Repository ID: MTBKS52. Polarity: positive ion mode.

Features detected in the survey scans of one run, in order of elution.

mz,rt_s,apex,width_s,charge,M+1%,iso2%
612.526,1060,3.8e1,8,-,-,-
1382.699,1060,2.9e1,7,-,-,-
611.591,1061,7.1e1,8,-,-,-
655.586,1061,5.9e1,5,-,-,-
508.470,1061,5.4e1,7,-,-,-
573.502,1061,4.6e1,5,-,-,-
698.662,1061,3.7e1,4,-,-,-
537.895,1061,3.5e1,12,-,-,-
721.704,1061,3.0e1,3,-,-,-
1013.807,1061,2.6e1,5,-,-,-
242.921,1061,2.4e1,4,-,-,-
524.508,1061,7.0e1,8,-,-,-
657.580,1061,5.6e1,6,-,-,-
682.623,1061,5.2e1,5,-,-,-
512.501,1061,5.0e1,6,-,-,-
598.503,1061,3.5e1,9,-,-,-
495.459,1061,2.5e1,5,-,-,-
500.499,1061,2.2e1,4,-,-,-
519.461,1061,2.0e1,4,-,-,-
1331.744,1061,1.6e1,4,-,-,-
607.579,1062,8.3e1,3,-,-,-
678.674,1062,6.7e1,6,-,-,-
685.625,1062,4.4e1,15,-,-,-
520.472,1062,4.1e1,3,-,-,-
658.608,1062,8.6e1,7,-,-,-
635.606,1062,8.6e1,11,-,-,-
563.518,1062,6.3e1,8,-,-,-
581.554,1062,6.3e1,5,-,-,-
600.524,1062,5.7e1,4,-,-,-
716.678,1062,5.4e1,6,-,-,-
703.667,1062,3.7e1,5,-,-,-
938.746,1062,3.4e1,6,-,-,-
945.835,1062,2.3e1,3,-,-,-
631.573,1063,7.3e1,10,-,-,-
643.574,1063,6.5e1,5,-,-,-
553.531,1063,6.0e1,10,-,-,-
587.510,1063,4.7e1,3,-,-,-
712.654,1063,4.1e1,7,-,-,-
547.481,1063,3.8e1,6,-,-,-
533.470,1063,3.5e1,7,-,-,-
923.781,1063,2.3e1,5,-,-,-
909.765,1063,2.0e1,4,-,-,-
516.442,1063,2.0e1,7,-,-,-
692.676,1063,8.5e1,3,-,-,-
588.527,1063,7.9e1,4,-,-,-
617.565,1063,7.2e1,4,-,-,-
661.624,1063,6.9e1,10,-,-,-
642.572,1063,6.7e1,8,-,-,-
551.513,1063,6.3e1,8,-,-,-
670.611,1063,6.0e1,9,-,-,-
704.677,1063,5.9e1,6,-,-,-
532.478,1063,5.0e1,5,-,-,-
598.612,1063,4.1e1,8,-,-,-
694.497,1063,4.0e1,4,-,-,-
484.473,1063,3.0e1,5,-,-,-
393.293,1063,1.8e1,6,-,-,-
143.064,1063,1.7e1,6,-,-,-
593.563,1064,8.2e1,8,-,-,-
535.481,1064,5.0e1,5,-,-,-
720.691,1064,4.9e1,5,-,-,-
525.501,1064,3.7e1,5,-,-,-
537.907,1064,2.9e1,5,-,-,-
787.815,1064,2.7e1,5,-,-,-
491.426,1064,2.6e1,5,-,-,-
644.586,1064,7.8e1,7,-,-,-
732.693,1064,5.0e1,5,-,-,-
498.489,1064,4.9e1,9,-,-,-
514.505,1064,2.9e1,4,-,-,-
774.765,1064,2.5e1,3,-,-,-
602.553,1065,8.4e1,4,-,-,-
649.623,1065,7.7e1,5,-,-,-
672.614,1065,7.5e1,3,-,-,-
659.599,1065,7.2e1,4,-,-,-
663.633,1065,6.4e1,7,-,-,-
614.543,1065,6.3e1,3,-,-,-
549.498,1065,5.9e1,14,-,-,-
572.491,1065,5.3e1,5,-,-,-
685.433,1065,4.3e1,5,-,-,-
740.676,1065,3.4e1,3,-,-,-
401.931,1065,2.7e1,3,-,-,-
570.480,1065,2.7e1,4,-,-,-
796.768,1065,2.1e1,3,-,-,-
560.499,1065,7.4e1,8,-,-,-
686.638,1065,7.2e1,4,-,-,-
595.581,1065,6.8e1,4,-,-,-
512.497,1065,5.7e1,4,-,-,-
569.570,1065,5.6e1,3,-,-,-
691.666,1065,5.3e1,6,-,-,-
586.517,1065,5.2e1,3,-,-,-
573.492,1065,4.5e1,6,-,-,-
738.684,1065,3.4e1,4,-,-,-
421.320,1065,3.0e1,4,-,-,-
468.441,1065,2.1e1,3,-,-,-
644.593,1066,8.5e1,4,-,-,-
574.519,1066,8.1e1,16,-,-,-
591.541,1066,8.0e1,8,-,-,-
647.607,1066,7.0e1,3,-,-,-
637.621,1066,6.9e1,3,-,-,-
702.664,1066,6.2e1,10,-,-,-
673.622,1066,5.6e1,6,-,-,-
